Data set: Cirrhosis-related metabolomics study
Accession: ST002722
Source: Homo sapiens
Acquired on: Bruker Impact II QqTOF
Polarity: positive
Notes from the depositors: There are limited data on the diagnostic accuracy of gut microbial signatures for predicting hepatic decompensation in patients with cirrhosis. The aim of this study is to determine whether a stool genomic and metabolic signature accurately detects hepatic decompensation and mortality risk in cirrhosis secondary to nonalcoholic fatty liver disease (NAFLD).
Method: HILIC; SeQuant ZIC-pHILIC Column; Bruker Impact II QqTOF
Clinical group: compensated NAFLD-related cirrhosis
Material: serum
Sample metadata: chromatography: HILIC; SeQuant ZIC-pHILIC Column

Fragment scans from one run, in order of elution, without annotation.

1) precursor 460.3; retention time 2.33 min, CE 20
89.1		100
427.3		86
257.2		71
460.3		65
133.1		63
443.3		48
103.1		41
445.3		25
171.1		21
147.1		20
429.3		19
458.3		18
441.3		17
428.3		17

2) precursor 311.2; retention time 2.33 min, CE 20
103.1		100
101.1		78
295.2		54
89.1		51
117.1		48
161.1		33
133.1		25
159.1		22

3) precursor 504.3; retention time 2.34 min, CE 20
89.1		100
133.1		74
504.3		63
471.3		49
502.4		35
103.1		34
487.3		32
147.1		29
485.3		24
473.3		22
177.1		22
257.2		19
489.3		18
87.0		14

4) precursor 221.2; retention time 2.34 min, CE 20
89.1		100
105.1		72
93.1		69
101.1		67

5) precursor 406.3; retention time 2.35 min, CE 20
257.2		100
201.1		32
371.2		22
258.2		20
229.1		19
132.1		16
171.1		15
355.3		14
115.0		14
389.2		11
189.1		11
125.1		10
243.2		10
69.1		10

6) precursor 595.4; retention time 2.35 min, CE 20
303.2		100
180.1		56
595.4		42
593.3		31
304.2		20
89.1		19
305.2		19
133.1		17
468.3		11
103.1		10
181.1		7
470.3		7
147.1		7
595.4		6

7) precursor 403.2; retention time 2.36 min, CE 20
257.2		100
89.1		21
371.2		19
201.1		18
229.1		17
132.1		16
171.1		12
125.1		12
384.3		12
133.1		12
389.2		11
69.1		10
385.2		9
275.2		8

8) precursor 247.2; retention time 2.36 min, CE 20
125.1		100
229.1		77
97.1		76
171.1		58
189.1		45
143.1		28
83.1		25
69.1		18
107.1		15
125.1		15
230.2		13
126.1		9
143.1		9
153.1		9

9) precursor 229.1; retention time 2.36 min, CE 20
97.1		100
125.1		87
229.1		76
83.1		47
69.1		22
107.1		21
171.1		19
189.1		16
67.1		13
81.1		12
109.1		12
69.0		10
83.1		10
79.1		10

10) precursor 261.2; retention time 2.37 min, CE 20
229.1		100
97.1		57
125.1		52
171.1		36
83.1		31
189.1		23
69.1		22
143.1		17
107.1		14
125.1		11
157.1		8
97.1		7
81.1		6
111.1		5

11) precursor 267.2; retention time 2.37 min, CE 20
230.2		100
126.1		37
98.1		36
97.1		35
172.1		31
125.1		24
231.2		17
190.1		17
83.1		14
69.1		13
89.1		12
171.1		12
143.1		10
84.1		10

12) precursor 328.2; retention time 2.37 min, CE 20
89.1		100
311.2		56
133.1		53
147.1		22
103.1		18
177.1		12
312.2		9
191.1		7
209.1		6
253.2		6
117.1		5
87.0		5
90.1		4

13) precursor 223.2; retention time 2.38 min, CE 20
89.1		100
101.1		28
87.0		27

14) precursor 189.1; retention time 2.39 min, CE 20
109.1		100
125.1		58

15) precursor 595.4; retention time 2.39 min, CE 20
303.2		100
180.1		63
595.4		42
593.3		29
304.2		20
305.2		17
89.1		12
468.3		9
133.1		8
470.3		6
181.1		5
103.1		5

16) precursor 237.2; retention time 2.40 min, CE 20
89.1		100
103.1		76
223.2		47
113.1		40
147.1		34
101.1		26

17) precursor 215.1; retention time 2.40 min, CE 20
133.1		100
67.1		88
91.1		76
109.1		73
179.1		70
151.1		67
137.1		62
105.1		61
95.1		61
201.1		53
161.1		51
83.1		48
215.1		45

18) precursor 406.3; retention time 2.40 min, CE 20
257.2		100
355.3		26
201.1		25
371.2		19
229.2		17
171.1		16
258.2		15
373.3		14
125.1		14
389.2		13
115.0		11
69.1		11
132.1		9
243.2		9

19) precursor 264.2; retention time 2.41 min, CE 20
229.1		100
97.1		72
125.1		68
171.1		40
83.1		29
143.1		28
69.1		25
189.1		24
125.1		20
107.1		15
230.2		13
97.1		13
126.1		6
79.1		6

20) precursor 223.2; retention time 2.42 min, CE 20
89.1		100
103.1		64
101.1		26

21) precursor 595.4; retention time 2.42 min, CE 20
303.2		100
180.1		78
595.4		52
593.3		27
304.2		19
305.2		18
181.1		10
470.3		9
89.1		9
133.1		8
468.3		7

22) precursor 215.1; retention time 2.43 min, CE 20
133.1		100
151.1		88
83.1		65
91.1		59
215.1		54
95.1		51
69.1		49
109.1		45
161.1		41
179.1		37
105.1		34
111.0		34
137.1		34
197.1		32

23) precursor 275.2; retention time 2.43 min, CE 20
97.1		100
125.1		99
171.1		86
83.1		72
257.2		69
69.1		63
189.1		59
107.1		22
157.1		21
243.2		18
111.1		17
175.1		13
258.2		12
67.1		10

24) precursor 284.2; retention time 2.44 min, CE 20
89.1		100
133.1		41
267.2		33
103.1		32
147.1		21
191.1		8
268.2		6
209.1		6
87.0		5
69.1		5
134.1		5
165.1		4

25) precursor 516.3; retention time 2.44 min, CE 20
464.3		100
516.3		43
89.1		39
133.1		37
117.1		35
465.3		31
103.0		30
500.3		29
103.1		26
482.3		22
485.3		22
147.1		17
499.3		17
501.3		14

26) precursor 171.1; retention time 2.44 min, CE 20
83.1		100
97.1		93
81.1		56
67.1		49
109.1		33
107.1		30
79.1		28

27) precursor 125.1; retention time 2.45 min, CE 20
81.1		100

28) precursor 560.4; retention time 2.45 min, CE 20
560.4		100
103.0		88
89.1		77
133.1		59
117.1		58
103.1		42
147.1		23
543.3		20
529.3		16
343.3		16
177.1		15
191.1		14
101.1		12
87.0		12

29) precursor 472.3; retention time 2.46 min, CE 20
117.1		100
89.1		83
103.0		76
472.3		69
133.1		60
455.3		55
103.1		48
457.3		45
147.1		23
87.0		20
439.3		19
257.2		15
101.1		15
456.3		14

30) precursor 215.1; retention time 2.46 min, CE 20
83.1		100
133.1		86
179.1		79
215.1		73
69.1		70
151.1		69
111.1		67
67.1		55
161.1		55
91.1		53
111.0		47
109.1		46
95.1		45
157.1		41

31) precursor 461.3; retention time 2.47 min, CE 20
257.2		100
443.3		61
425.3		61
89.1		39
255.2		33
427.3		31
187.1		26
123.1		25
171.1		24
133.1		24
169.1		24
444.3		19
426.3		18
258.2		16

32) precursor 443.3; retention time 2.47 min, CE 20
89.1		100
133.1		67
427.3		34
257.2		33
117.1		29
429.3		27
103.1		27
424.2		26
443.2		26
103.0		25
147.1		24
443.3		22
425.3		22
425.1		21

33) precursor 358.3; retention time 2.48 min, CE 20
89.1		100
341.2		66
133.1		53
103.1		21
114.1		14
339.2		14
87.0		13
177.1		12
342.2		11
147.1		10
358.2		8
155.1		7
283.2		6

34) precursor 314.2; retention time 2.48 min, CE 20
89.1		100
269.1		51
297.2		49
133.1		40
177.1		15
103.1		13
87.0		12
215.1		9
123.1		8
239.2		7
229.1		7
95.1		7
147.1		7
298.2		7

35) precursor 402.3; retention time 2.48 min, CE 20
89.1		100
385.3		67
133.1		54
257.2		33
402.3		23
383.3		19
103.1		17
147.1		13
386.3		13
87.0		13
177.1		12
103.0		8
387.3		7
191.1		7

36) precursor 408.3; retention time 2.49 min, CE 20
355.3		100
257.2		95
408.3		68
373.3		63
337.3		39
356.3		26
371.2		21
374.3		20
201.1		17
171.1		16
258.2		16
373.2		14
391.3		14
355.2		13

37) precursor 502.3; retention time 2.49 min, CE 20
103.0		100
89.1		99
502.3		90
133.1		65
117.1		65
443.2		52
485.3		49
103.1		46
464.3		38
147.1		27
465.3		20
487.3		20
147.1		18
101.1		18

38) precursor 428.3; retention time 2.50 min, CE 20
89.1		100
117.1		91
411.3		57
413.3		56
133.1		52
103.0		49
103.1		42
428.3		24
147.1		24
87.0		15
414.3		14
131.1		12
412.3		12
101.1		12

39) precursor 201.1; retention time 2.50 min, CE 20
123.1		100
95.1		85
81.1		36
169.1		25
187.1		20
141.1		17
79.1		16
91.1		15

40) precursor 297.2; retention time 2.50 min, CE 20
89.1		100
103.1		82
281.2		59
147.1		46
101.1		40
103.0		34
87.0		29

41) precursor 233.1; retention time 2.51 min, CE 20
101.1		100
129.1		91
111.0		74
215.1		40
69.1		35
106.1		34
83.1		27
83.1		24
88.1		19
111.1		15
147.1		15
197.1		13
133.1		12
157.1		12

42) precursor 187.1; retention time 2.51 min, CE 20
123.1		100
109.1		89
95.1		87
81.1		65

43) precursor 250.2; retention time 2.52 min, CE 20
129.1		100
101.1		91
111.0		59
215.1		52
83.1		27
83.1		24
147.1		24
69.1		24
111.1		14
157.1		14
105.1		9
216.1		7
130.1		7
87.1		7

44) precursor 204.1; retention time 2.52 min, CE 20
123.1		100
95.1		76
81.1		39
169.1		24
187.1		23
79.1		22
151.1		20
141.1		19
105.1		14
124.1		8
67.1		7
96.1		5
82.1		5

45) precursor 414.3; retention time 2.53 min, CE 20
117.1		100
89.1		89
103.0		87
397.3		81
399.3		55
133.1		44
103.1		33
414.3		26
147.1		22
161.1		17
87.0		15
101.1		12
398.3		12
131.1		10

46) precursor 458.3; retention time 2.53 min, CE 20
257.2		100
443.3		81
425.3		80
103.0		50
255.2		40
89.1		39
117.1		37
123.1		36
441.3		33
187.1		30
458.3		27
169.1		27
133.1		25
171.1		19

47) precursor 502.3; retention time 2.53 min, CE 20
502.3		100
103.0		93
443.2		62
117.1		61
89.1		57
133.1		44
485.3		43
464.3		32
103.1		30
147.1		20
487.3		16
177.1		13
465.3		13
444.2		12

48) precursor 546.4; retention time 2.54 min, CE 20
546.4		100
103.0		71
89.1		63
513.4		45
117.1		41
133.1		40
530.2		30
529.3		27
529.2		27
147.1		24
531.4		23
103.1		19
257.2		19
427.3		15

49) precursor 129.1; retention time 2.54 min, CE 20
86.1		100
83.1		71

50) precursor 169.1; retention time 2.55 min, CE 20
95.1		100
79.1		52
81.1		48
67.1		45
123.1		32
97.1		20
83.1		16

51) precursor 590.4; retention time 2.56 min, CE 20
303.2		100
180.1		37
590.4		36
89.1		21
103.0		19
133.1		18
468.3		15
147.1		11
304.2		11
103.1		10
301.2		9
177.1		8
117.1		7
588.4		7

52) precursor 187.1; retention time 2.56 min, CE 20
123.1		100
95.1		81
81.1		49
79.1		23
105.1		15
151.1		14
141.1		13
109.1		12

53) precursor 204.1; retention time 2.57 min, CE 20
123.1		100
95.1		59
81.1		26
169.1		26
141.1		22
187.1		22
151.1		15
79.1		15
105.1		12
124.1		9
96.1		5
188.1		4

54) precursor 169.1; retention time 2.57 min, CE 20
95.1		100
81.1		59
67.1		39
79.1		37
123.1		32
69.1		22
105.1		22
69.0		20
98.1		17
125.1		16
83.1		16
88.0		16
97.1		15
109.1		14

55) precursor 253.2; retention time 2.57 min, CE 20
101.1		100
129.1		93
89.1		83
216.1		72
102.1		69
130.1		67
112.1		65
111.0		54
69.1		47
83.1		37
133.1		31
148.1		27
83.1		27
84.1		25

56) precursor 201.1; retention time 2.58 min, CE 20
123.1		100
95.1		75
81.1		34
169.1		25
187.1		24
141.1		22
151.1		18
79.1		17
105.1		17
67.1		7
137.1		6
119.1		6
69.1		4
93.1		4

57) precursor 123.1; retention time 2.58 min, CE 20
79.1		100
95.1		61
67.1		36

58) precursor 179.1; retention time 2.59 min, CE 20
177.1		100

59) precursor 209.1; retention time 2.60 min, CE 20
89.1		100

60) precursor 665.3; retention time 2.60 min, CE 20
665.3		100
89.1		71
315.1		47
133.1		47
529.2		31
443.2		31
103.1		27
147.1		25
461.2		22
647.2		21
333.1		20
587.2		18
177.1		17
191.1		16

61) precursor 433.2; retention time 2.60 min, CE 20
257.2		100
229.1		96
89.1		71
397.2		58
415.3		58
401.2		44
133.1		40
171.1		28
227.1		26
383.2		20
189.1		18
399.2		18
125.1		16
258.2		15

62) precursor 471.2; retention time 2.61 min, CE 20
471.2		100
325.1		58
429.2		34
371.2		23
299.1		21
103.0		20
89.1		17
411.2		15
326.1		14
103.1		13
117.1		12
133.1		11
455.3		10
372.2		8

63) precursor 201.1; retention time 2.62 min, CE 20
123.1		100
95.1		42
141.1		27
187.1		26
169.1		24
81.1		20
151.1		18
79.1		12
105.1		9
137.1		6
69.1		6
119.1		5
125.1		5

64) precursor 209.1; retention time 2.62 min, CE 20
89.1		100
117.1		23

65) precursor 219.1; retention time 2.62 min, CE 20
137.1		100
119.1		78
69.1		69
201.1		62
165.1		44
183.1		44
95.1		44
143.1		39
109.1		34
91.1		31
125.1		30
97.1		27
67.1		26
93.1		26

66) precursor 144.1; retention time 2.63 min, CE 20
69.1		100

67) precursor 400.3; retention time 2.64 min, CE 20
103.0		100
383.2		69
89.1		59
117.1		40
103.1		25
133.1		20
385.2		19
400.3		18
384.2		13
161.1		11
147.1		11
87.0		10
101.1		10
147.1		9

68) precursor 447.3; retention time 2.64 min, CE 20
257.2		100
411.2		90
229.1		90
415.2		39
397.2		32
429.3		27
227.1		27
171.1		26
155.1		24
89.1		24
412.2		22
133.1		15
241.1		15
137.1		15

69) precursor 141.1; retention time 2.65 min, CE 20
95.1		100
81.1		96
67.1		79
79.1		58
69.1		42
97.1		42
123.1		31

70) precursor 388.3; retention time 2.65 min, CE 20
89.1		100
371.2		97
133.1		57
103.0		23
388.3		20
372.2		20
177.1		16
369.2		12
355.3		10
369.3		9
309.3		9
373.3		8
257.2		7
87.0		7

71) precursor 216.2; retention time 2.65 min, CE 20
137.1		100
69.1		98
72.0		92
119.1		74
198.2		61
95.1		49
125.1		41
83.1		39
201.1		38
101.1		37
91.1		36
97.1		36
183.1		34
143.1		34

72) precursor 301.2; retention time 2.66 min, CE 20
89.1		100
133.1		69
283.2		67
133.1		23
215.1		17
177.1		16
179.1		16
197.1		15
114.1		14
151.1		14
161.1		11
109.1		10
284.2		10
105.1		8

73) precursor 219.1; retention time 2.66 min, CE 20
69.1		100
137.1		74
125.1		58
143.1		58
87.0		56
119.1		55
115.0		53
201.1		48
97.1		30
95.1		29
165.1		26
183.1		26
87.1		24
109.1		24

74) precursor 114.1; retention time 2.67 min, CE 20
114.1		100
70.1		41

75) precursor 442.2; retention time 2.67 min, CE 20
424.2		100
425.1		73
103.0		51
442.2		38
427.3		26
406.1		24
89.1		23
426.1		18
117.1		18
257.2		16
299.1		15
378.2		15
133.1		13
407.1		11

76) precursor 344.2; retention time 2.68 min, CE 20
89.1		100
327.2		80
133.1		55
103.0		17
328.2		14
177.1		13
344.2		7
117.1		6
103.1		6
325.2		5
221.1		5
90.1		4

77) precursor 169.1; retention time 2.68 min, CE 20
88.0		100
69.0		79
95.1		76
125.1		67
81.1		49
98.1		35
67.1		32
79.1		32
123.1		28
69.1		24
144.1		18
105.1		13
116.1		12
83.1		12

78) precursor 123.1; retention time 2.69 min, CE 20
79.1		100
123.1		75
67.1		74
81.1		49
69.0		46
95.1		46

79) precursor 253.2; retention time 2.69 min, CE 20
89.1		100
133.1		50
130.1		46
101.1		40
239.2		33
129.1		33
102.1		31
69.1		30
67.1		28
216.1		23
83.1		20
111.0		18
112.1		17
137.1		17

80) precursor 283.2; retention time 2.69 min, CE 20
89.1		100
133.1		50
103.1		24
69.1		21

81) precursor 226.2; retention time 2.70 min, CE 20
89.1		100
133.1		65
125.1		28
209.1		24
97.1		22
83.1		20
103.1		19
69.1		17
81.1		16
151.1		15
95.1		14
107.1		10
67.1		9
147.1		8

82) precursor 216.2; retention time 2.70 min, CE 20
69.1		100
87.0		64
198.2		64
115.0		55
72.0		50
125.1		48
137.1		46
119.1		39
201.1		35
143.1		33
97.1		28
95.1		25
87.1		24
83.1		24

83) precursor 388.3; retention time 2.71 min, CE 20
89.1		100
371.2		85
133.1		66
103.0		40
369.2		23
388.3		21
372.2		17
177.1		17
117.1		11
355.3		11
373.3		10
309.3		10
90.1		9
147.1		9

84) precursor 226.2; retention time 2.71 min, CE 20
89.1		100
133.1		75
103.1		27
97.1		23
125.1		21
83.1		20
209.1		16
81.1		15
69.1		15
95.1		14
151.1		11
107.1		11
67.1		10
107.1		8

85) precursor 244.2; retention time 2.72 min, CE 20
226.2		100
83.1		48
97.1		46
69.1		40
95.1		31
81.1		30
125.1		27
97.1		25
208.2		24
180.2		23
93.1		20
163.2		19
143.1		18
107.1		17

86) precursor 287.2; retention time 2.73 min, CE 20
119.1		100
137.1		93
269.2		62
95.1		59
183.1		53
201.1		51
285.1		36
91.1		35
165.1		31
123.1		30
239.1		28
109.1		25
69.1		24
270.2		24

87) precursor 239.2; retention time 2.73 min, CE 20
89.1		100
87.0		51
181.1		44
191.1		44
224.2		41
69.1		40
202.1		39
105.1		28
115.0		26
237.1		24
70.1		23

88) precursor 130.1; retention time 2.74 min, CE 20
84.1		100
86.1		88

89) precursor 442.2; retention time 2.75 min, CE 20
424.2		100
425.1		74
442.2		39
103.0		28
406.2		22
378.2		19
427.3		16
89.1		16
426.1		16
299.1		14
172.1		13
257.2		12
407.1		12
425.3		10

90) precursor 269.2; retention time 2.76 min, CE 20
89.1		100
117.1		26
133.1		24
253.2		18
95.1		15
235.1		15
137.1		13
103.1		12
87.0		12

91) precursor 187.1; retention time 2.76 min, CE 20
123.1		100
95.1		38
151.1		26
81.1		18
105.1		11
79.1		11
169.1		9
124.1		8
141.1		6
67.1		5
